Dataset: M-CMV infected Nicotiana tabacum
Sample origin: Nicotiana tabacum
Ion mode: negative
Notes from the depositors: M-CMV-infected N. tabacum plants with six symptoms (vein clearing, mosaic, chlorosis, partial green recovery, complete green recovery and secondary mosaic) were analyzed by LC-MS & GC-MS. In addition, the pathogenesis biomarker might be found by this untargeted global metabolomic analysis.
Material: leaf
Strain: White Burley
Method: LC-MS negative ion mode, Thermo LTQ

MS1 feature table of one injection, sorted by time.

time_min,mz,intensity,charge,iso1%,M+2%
5.44,882.6,2.6e3,-,-,-
5.44,794.6,1.8e3,-,-,-
5.44,144.1,1.8e3,-,-,-
5.44,780.5,1.8e3,-,-,-
5.44,941.8,1.6e3,-,-,-
5.44,829.7,1.5e3,-,-,-
5.44,610.6,1.4e3,-,-,-
5.44,231.3,1.4e3,-,-,-
5.44,944.0,1.3e3,-,-,-
5.44,579.6,1.2e3,-,-,-
5.44,139.1,1.2e3,-,-,-
5.44,542.5,9.6e2,-,-,-
5.44,515.4,3.4e3,-,-,-
5.44,957.4,1.8e3,-,-,-
5.44,839.6,1.4e3,-,-,-
5.44,391.3,1.3e3,-,-,-
5.44,868.0,1.2e3,-,-,-
5.44,756.8,1.2e3,-,-,-
5.44,233.3,1.2e3,-,-,-
5.45,809.7,3.1e3,1,45,-
5.45,580.5,3.0e3,-,-,-
5.45,648.0,2.8e3,-,-,-
5.45,407.4,2.8e3,1,38,-
5.45,521.5,2.1e3,1,44,-
5.45,910.3,1.8e3,-,-,-
5.45,931.4,1.7e3,-,-,-
5.45,936.5,1.6e3,-,-,-
5.45,489.4,1.6e3,-,-,-
5.45,811.7,1.6e3,-,-,-
5.45,382.4,1.2e3,-,-,-
5.45,687.8,1.1e3,-,-,-
5.45,685.6,9.9e2,-,-,-
5.45,531.4,8.8e2,-,-,-
5.46,843.7,3.2e3,-,-,-
5.46,723.5,3.1e3,-,-,-
5.46,697.8,2.9e3,-,-,-
5.46,695.7,2.4e3,-,-,-
5.46,429.1,1.8e3,-,-,-
5.46,439.4,1.6e3,-,-,-
5.46,514.5,1.6e3,-,-,-
5.46,411.5,1.6e3,-,-,-
5.46,730.8,1.5e3,-,-,-
5.46,336.6,1.5e3,-,-,-
5.46,551.6,1.4e3,-,-,-
5.46,615.5,1.3e3,-,-,-
5.46,894.2,1.2e3,-,-,-
5.46,782.7,1.0e3,-,-,-
5.46,412.6,1.0e3,-,-,-
5.46,838.1,9.8e2,-,-,-
5.46,679.1,9.3e2,-,-,-
5.47,512.7,2.5e3,-,-,-
5.47,652.8,2.0e3,-,-,-
5.47,885.9,4.0e3,-,-,-
5.47,636.8,2.3e3,-,-,-
5.47,733.8,2.2e3,-,-,-
5.47,90.3,2.1e3,-,-,-
5.47,693.7,9.4e2,-,-,-
5.48,645.0,3.5e3,-,-,-
5.48,396.3,2.9e3,-,-,-
5.48,885.6,2.7e3,-,-,-
5.48,830.4,2.6e3,-,-,-
5.48,226.4,2.6e3,-,-,-
5.48,564.6,2.5e3,-,-,-
5.48,491.4,2.5e3,-,-,-
5.48,499.5,2.1e3,-,-,-
5.48,943.3,1.8e3,-,-,-
5.48,182.2,1.7e3,-,-,-
5.48,650.7,1.5e3,-,-,-
5.48,901.7,1.1e3,-,-,-
5.48,174.1,9.4e2,-,-,-
5.49,423.3,4.2e3,-,-,-
5.49,778.4,3.8e3,1,41,-
5.49,400.2,3.6e3,-,-,-
5.49,792.7,2.5e3,-,-,-
5.49,611.1,2.1e3,-,-,-
5.49,798.5,1.5e3,-,-,-
5.49,854.6,7.0e2,-,-,-
5.50,343.4,3.5e3,-,-,-
5.50,106.2,2.8e3,-,-,-
5.50,496.5,2.4e3,-,-,-
5.50,806.8,2.3e3,-,-,-
5.50,421.4,1.9e3,-,-,-
5.50,393.8,1.6e3,-,-,-
5.50,684.9,1.5e3,-,-,-
5.50,705.5,1.4e3,-,-,-
5.50,211.2,8.7e2,-,-,-
5.50,249.3,3.2e3,-,-,-
5.50,597.6,1.9e3,-,-,-
5.51,448.6,4.4e3,-,-,-
5.51,627.0,2.6e3,-,-,-
5.51,180.2,2.5e3,-,-,-
5.51,678.7,2.0e3,-,-,-
5.51,628.1,1.7e3,-,-,-
5.51,201.2,1.5e3,-,-,-
5.51,471.6,1.1e3,-,-,-
5.52,371.2,4.1e3,-,-,-
5.52,372.3,3.3e3,-,-,-
5.52,758.4,3.0e3,-,-,-
5.52,887.0,2.7e3,-,-,-
5.52,415.3,2.3e3,-,-,-
5.53,708.6,3.6e3,-,-,-
5.53,268.5,2.5e3,-,-,-
5.53,550.7,2.4e3,-,-,-
5.53,665.8,2.2e3,-,-,-
5.53,807.5,1.8e3,-,-,-
5.53,651.8,1.8e3,-,-,-
5.53,443.4,1.5e3,-,-,-
5.53,694.7,1.5e3,-,-,-
5.53,970.5,1.4e3,-,-,-
5.53,780.3,1.4e3,-,-,-
5.53,783.6,1.3e3,-,-,-
5.53,871.4,3.2e3,-,-,-
5.53,356.4,2.6e3,-,-,-
5.53,419.5,2.5e3,-,-,-
5.53,420.6,2.4e3,-,-,-
5.53,893.3,1.8e3,-,-,-
5.53,927.4,1.7e3,-,-,-
5.53,391.3,1.4e3,-,-,-
5.53,467.7,1.4e3,-,-,-
5.53,949.0,1.1e3,-,-,-
5.54,757.7,2.4e3,-,-,-
5.54,910.8,2.2e3,-,-,-
5.54,200.2,1.3e3,-,-,-
5.54,568.9,1.2e3,-,-,-
5.54,736.8,1.2e3,-,-,-
5.54,120.1,8.4e2,-,-,-
5.55,672.7,3.4e3,-,-,-
5.55,181.2,2.5e3,-,-,-
5.55,697.4,2.3e3,-,-,-
5.55,609.6,2.1e3,-,-,-
5.55,153.1,2.0e3,-,-,-
5.55,335.5,1.9e3,-,-,-
5.55,933.2,1.5e3,-,-,-
5.55,811.3,1.4e3,-,-,-
5.55,259.4,1.3e3,-,-,-
5.55,695.8,1.3e3,-,-,-
5.55,139.1,1.0e3,-,-,-
5.55,803.7,3.3e3,-,-,-
5.55,725.5,3.3e3,-,-,-
5.55,824.7,3.1e3,-,-,-
5.55,557.2,2.9e3,-,-,-
5.55,523.5,2.3e3,1,51,-
5.55,696.8,2.1e3,-,-,-
5.55,733.8,2.0e3,-,-,-
5.55,919.0,1.9e3,-,-,-
5.55,600.6,1.8e3,-,-,-
5.55,658.4,1.5e3,-,-,-
5.55,493.5,1.4e3,-,-,-
5.55,905.6,9.4e2,-,-,-
5.55,903.7,9.4e2,-,-,-
5.56,602.3,4.3e3,-,-,-
5.56,817.3,4.0e3,-,-,-
5.56,849.5,3.3e3,-,-,-
5.56,766.7,3.2e3,-,-,-
5.56,877.6,2.6e3,-,-,-
5.56,435.5,2.4e3,-,-,-
5.56,538.5,2.4e3,-,-,-
5.56,781.8,2.1e3,-,-,-
5.56,85.0,2.0e3,-,-,-
5.56,787.6,2.0e3,-,-,-
5.56,913.7,1.7e3,-,-,-
5.57,872.3,4.0e3,-,-,-
5.57,354.5,3.2e3,-,-,-
5.57,741.7,2.7e3,-,-,-
5.57,425.4,2.1e3,-,-,-
5.57,897.3,1.6e3,-,-,-
5.57,585.4,1.5e3,-,-,-
5.57,930.5,1.3e3,-,-,-
5.57,734.7,3.8e3,1,61,-
5.57,370.5,1.8e3,-,-,-
5.57,935.2,1.0e3,-,-,-
5.57,250.3,9.7e2,-,-,-
5.57,211.2,9.6e2,-,-,-
5.57,945.8,8.7e2,-,-,-
5.58,369.5,2.4e3,-,-,-
5.58,368.5,2.4e3,-,-,-
5.58,680.1,2.2e3,-,-,-
5.58,815.6,1.7e3,-,-,-
5.58,434.6,1.7e3,-,-,-
5.58,896.7,1.4e3,-,-,-
5.58,931.6,1.2e3,-,-,-
5.59,399.1,4.1e3,-,-,-
5.59,278.8,3.2e3,-,-,-
5.59,395.1,2.3e3,-,-,-
5.59,594.8,2.0e3,-,-,-
5.59,943.6,1.9e3,-,-,-
5.59,636.6,1.6e3,-,-,-
5.59,911.3,1.0e3,-,-,-
5.59,564.6,9.2e2,-,-,-
5.59,126.1,8.5e2,-,-,-
5.60,666.9,4.1e3,-,-,-
5.60,710.7,2.7e3,-,-,-
5.60,562.7,2.6e3,-,-,-
5.60,613.4,2.5e3,-,-,-
5.60,779.7,2.1e3,-,-,-
5.60,128.2,2.0e3,-,-,-
5.60,672.6,1.9e3,-,-,-
5.60,505.5,1.5e3,-,-,-
5.60,671.5,1.4e3,-,-,-
5.60,683.8,1.3e3,-,-,-
5.60,906.5,1.2e3,-,-,-
5.60,174.0,1.0e3,-,-,-
5.60,964.5,8.7e2,-,-,-
5.60,326.6,3.0e3,-,-,-
5.60,313.5,2.4e3,-,-,-
5.60,909.8,2.2e3,-,-,-
5.60,949.5,2.1e3,1,79,-
5.60,797.5,1.8e3,1,50,-
5.60,895.8,1.4e3,-,-,-
5.60,604.6,1.3e3,-,-,-
5.60,577.6,1.1e3,-,-,-
5.61,869.5,4.4e3,-,-,-
5.61,592.1,4.3e3,1,49,-
5.61,871.5,3.5e3,-,-,-
5.61,591.3,2.6e3,-,-,-
5.61,686.6,2.1e3,-,-,-
5.61,392.4,1.8e3,-,-,-
5.62,398.5,3.8e3,-,-,-
5.62,341.4,3.2e3,-,-,-
5.62,610.6,1.9e3,-,-,-
5.62,740.7,1.8e3,-,-,-
5.62,578.8,1.1e3,-,-,-
5.63,806.5,2.5e3,-,-,-
5.63,943.3,2.2e3,-,-,-
5.63,692.6,2.0e3,-,-,-
5.63,225.2,1.8e3,-,-,-
5.63,737.8,1.8e3,-,-,-
5.63,684.9,1.8e3,-,-,-
5.63,771.1,1.7e3,-,-,-
5.63,810.8,1.1e3,-,-,-
5.63,263.3,2.7e3,-,-,-
5.63,160.4,2.0e3,-,-,-
5.63,615.5,1.9e3,-,-,-
5.63,698.8,1.8e3,-,-,-
5.63,394.4,1.7e3,-,-,-
5.63,150.1,1.4e3,-,-,-
5.63,363.5,1.3e3,-,-,-
5.63,435.5,1.3e3,-,-,-
5.63,540.6,1.3e3,-,-,-
5.63,563.7,1.3e3,-,-,-
5.64,727.6,4.1e3,1,62,-
5.64,801.6,2.9e3,-,-,-
5.64,657.4,2.2e3,-,-,-
5.64,674.8,1.7e3,-,-,-
5.64,864.5,1.6e3,-,-,-
5.64,693.6,1.6e3,-,-,-
5.64,808.6,1.4e3,-,-,-
5.64,783.5,1.2e3,-,-,-
5.64,506.6,1.1e3,-,-,-
5.64,215.2,1.0e3,-,-,-
5.64,464.6,9.3e2,-,-,-
5.65,942.6,4.0e3,-,-,-
5.65,172.4,3.6e3,-,-,-
5.65,443.4,2.9e3,-,-,-
5.65,884.3,2.5e3,-,-,-
5.65,465.6,2.2e3,-,-,-
5.65,611.6,1.8e3,-,-,-
5.65,439.5,1.6e3,-,-,-
5.65,888.3,1.5e3,-,-,-
5.65,312.5,1.3e3,-,-,-
5.65,390.5,1.2e3,-,-,-
5.66,485.4,4.3e3,-,-,-
5.66,307.4,3.8e3,-,-,-
5.66,686.8,3.4e3,-,-,-
5.66,729.8,2.1e3,-,-,-
5.66,198.2,2.0e3,-,-,-
5.66,369.3,2.0e3,-,-,-
5.66,880.0,1.4e3,1,60,-
5.66,813.6,1.3e3,-,-,-
5.66,501.5,1.3e3,-,-,-
5.66,919.5,1.2e3,-,-,-
5.66,370.6,1.1e3,-,-,-
5.66,633.3,9.9e2,-,-,-
5.66,944.0,2.5e3,-,-,-
5.66,656.9,2.3e3,-,-,-
5.66,296.6,2.1e3,-,-,-
5.66,963.4,1.9e3,-,-,-
5.66,657.8,1.8e3,-,-,-
5.66,931.2,1.3e3,-,-,-
5.66,983.6,1.3e3,-,-,-
5.67,291.4,2.2e3,-,-,-
5.67,505.5,1.4e3,-,-,-
5.67,587.4,1.3e3,-,-,-
5.67,487.7,1.2e3,-,-,-
5.68,314.5,4.4e3,-,-,-
5.68,280.5,4.1e3,-,-,-
5.68,682.7,3.5e3,1,47,-
5.68,746.7,3.0e3,-,-,-
5.68,806.1,2.8e3,-,-,-
5.68,381.0,2.3e3,-,-,-
5.68,641.6,2.0e3,-,-,-
5.68,583.5,1.9e3,-,-,-
5.68,698.7,1.8e3,-,-,-
5.68,780.6,1.8e3,-,-,-
5.68,926.1,1.7e3,-,-,-
5.68,892.2,1.5e3,-,-,-
5.68,377.3,1.3e3,-,-,-
5.68,949.2,1.1e3,-,-,-
5.68,756.2,7.5e2,-,-,-
5.69,922.6,4.4e3,-,-,-
5.69,702.8,3.1e3,-,-,-
5.69,689.6,3.0e3,-,-,-
5.69,223.2,2.4e3,-,-,-
5.69,672.7,2.2e3,-,-,-
5.69,889.1,1.5e3,-,-,-
5.69,453.4,1.3e3,-,-,-
5.69,116.0,1.2e3,-,-,-
5.69,703.1,2.8e3,-,-,-
5.69,671.0,1.8e3,-,-,-
5.69,985.3,1.8e3,-,-,-
5.69,580.0,1.6e3,-,-,-
5.69,553.6,1.5e3,-,-,-
5.69,168.1,1.5e3,-,-,-
5.69,706.7,1.4e3,-,-,-
5.69,182.2,1.4e3,-,-,-
5.69,739.9,1.3e3,-,-,-
5.69,86.2,8.0e2,-,-,-
5.70,952.7,2.8e3,-,-,-
5.70,432.7,1.5e3,-,-,-
5.71,837.3,4.0e3,1,62,-
5.71,795.4,3.2e3,-,-,-
5.71,921.3,2.3e3,-,-,-
5.71,599.5,2.2e3,-,-,-
5.71,554.7,2.1e3,-,-,-
5.71,943.5,2.1e3,-,-,-
5.71,420.5,1.7e3,-,-,-
5.71,609.5,1.6e3,-,-,-
5.71,169.2,1.4e3,-,-,-
5.71,753.8,1.3e3,-,-,-
5.71,524.5,1.1e3,-,-,-
5.71,704.6,1.0e3,-,-,-
5.71,521.7,7.6e2,-,-,-
5.72,854.8,4.3e3,-,-,-
5.72,925.4,3.9e3,-,-,-
5.72,415.4,3.7e3,-,-,-
5.72,838.1,2.5e3,-,-,-
5.72,478.5,2.1e3,-,-,-
5.72,136.0,2.0e3,-,-,-
5.72,735.4,1.9e3,-,-,-
5.72,814.3,1.7e3,-,-,-
5.72,902.7,1.7e3,-,-,-
5.72,977.2,1.3e3,-,-,-
5.72,970.3,7.7e2,-,-,-
5.72,655.6,3.4e3,1,62,-
5.72,679.6,2.2e3,-,-,-
5.72,264.3,1.7e3,-,-,-
5.72,177.1,1.7e3,-,-,-
5.73,840.3,4.3e3,-,-,-
5.73,511.6,4.0e3,-,-,-
5.73,914.8,3.9e3,-,-,-
5.73,437.5,3.9e3,-,-,-
5.73,673.8,2.8e3,-,-,-
5.73,525.5,2.6e3,-,-,-
5.73,438.5,2.0e3,-,-,-
5.73,934.7,1.8e3,-,-,-
5.73,547.5,1.8e3,-,-,-
5.73,439.5,1.6e3,-,-,-
5.73,488.8,1.6e3,-,-,-
5.74,363.4,3.2e3,-,-,-
5.74,935.6,3.2e3,-,-,-
5.74,649.6,4.2e3,-,-,-
5.74,652.8,3.9e3,-,-,-
5.74,878.6,3.5e3,-,-,-
5.74,387.5,3.4e3,-,-,-
5.74,869.3,3.1e3,-,-,-
5.74,767.6,2.9e3,-,-,-
5.74,877.9,2.3e3,1,77,-
5.74,863.7,1.9e3,-,-,-
5.74,891.7,1.9e3,-,-,-
5.74,371.4,1.6e3,-,-,-
5.74,98.1,1.3e3,-,-,-
5.74,958.0,1.2e3,-,-,-
5.74,799.0,1.1e3,-,-,-
5.74,980.6,1.1e3,-,-,-
5.74,574.4,8.8e2,-,-,-
5.75,315.4,4.5e3,-,-,-
5.75,351.4,4.2e3,-,-,-
5.75,885.0,3.9e3,-,-,-
5.75,233.4,2.7e3,-,-,-
5.75,810.5,2.2e3,-,-,-
5.75,648.8,2.1e3,-,-,-
5.75,299.5,1.6e3,-,-,-
5.75,753.3,1.1e3,-,-,-
5.75,483.6,1.0e3,-,-,-
5.76,595.5,3.3e3,-,-,-
5.76,308.5,2.4e3,-,-,-
5.76,106.2,2.2e3,-,-,-
5.76,411.6,2.1e3,-,-,-
5.76,601.6,2.0e3,-,-,-
5.76,272.5,1.2e3,-,-,-
5.76,887.7,4.0e3,-,-,-
5.76,853.5,3.8e3,-,-,-
5.76,602.5,3.0e3,-,-,-
5.76,705.7,2.2e3,-,-,-
5.76,779.6,2.0e3,-,-,-
5.76,766.8,1.9e3,-,-,-
5.76,801.3,1.8e3,-,-,-
5.76,215.3,1.7e3,-,-,-
5.76,390.3,1.6e3,-,-,-
5.76,578.7,1.5e3,-,-,-
